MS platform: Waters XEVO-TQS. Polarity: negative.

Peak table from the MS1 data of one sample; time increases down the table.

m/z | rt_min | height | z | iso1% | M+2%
77.073 | 7.77 | 1.1e6 | - | - | -
166.066 | 7.82 | 1.3e6 | - | - | -
286.743 | 7.82 | 1.0e6 | - | - | -
123.939 | 7.86 | 1.2e6 | - | - | -
154.414 | 7.86 | 1.2e6 | - | - | -
77.009 | 7.86 | 1.0e6 | - | - | -
165.938 | 7.91 | 1.8e6 | - | - | -
128.229 | 7.91 | 1.4e6 | - | - | -
264.721 | 7.95 | 1.8e6 | - | - | -
177.078 | 7.95 | 1.5e6 | - | - | -
134.695 | 7.95 | 1.4e6 | - | - | -
308.957 | 7.95 | 1.4e6 | - | - | -
236.553 | 7.95 | 1.3e6 | - | - | -
184.952 | 7.95 | 1.3e6 | - | - | -
216.450 | 7.95 | 1.2e6 | - | - | -
135.783 | 7.95 | 1.2e6 | - | - | -
311.262 | 7.95 | 1.2e6 | - | - | -
398.643 | 7.95 | 1.1e6 | - | - | -
253.261 | 7.95 | 9.3e5 | - | - | -
237.129 | 7.99 | 2.1e6 | - | - | -
236.809 | 7.99 | 2.0e6 | - | - | -
293.017 | 7.99 | 1.7e6 | - | - | -
237.065 | 7.99 | 1.6e6 | - | - | -
236.617 | 7.99 | 1.6e6 | - | - | -
236.681 | 7.99 | 1.5e6 | - | - | -
289.112 | 7.99 | 1.4e6 | - | - | -
236.425 | 7.99 | 1.4e6 | - | - | -
200.701 | 7.99 | 1.2e6 | - | - | -
201.150 | 7.99 | 1.1e6 | - | - | -
232.647 | 8.04 | 2.0e6 | - | - | -
117.217 | 8.04 | 1.8e6 | - | - | -
292.953 | 8.04 | 1.5e6 | - | - | -
156.655 | 8.04 | 1.1e6 | - | - | -
165.554 | 8.04 | 9.1e5 | - | - | -
200.765 | 8.04 | 8.9e5 | - | - | -
116.512 | 8.08 | 1.8e6 | - | - | -
236.873 | 8.08 | 1.7e6 | - | - | -
200.894 | 8.08 | 1.2e6 | - | - | -
250.701 | 8.08 | 1.0e6 | - | - | -
116.576 | 8.12 | 1.8e6 | - | - | -
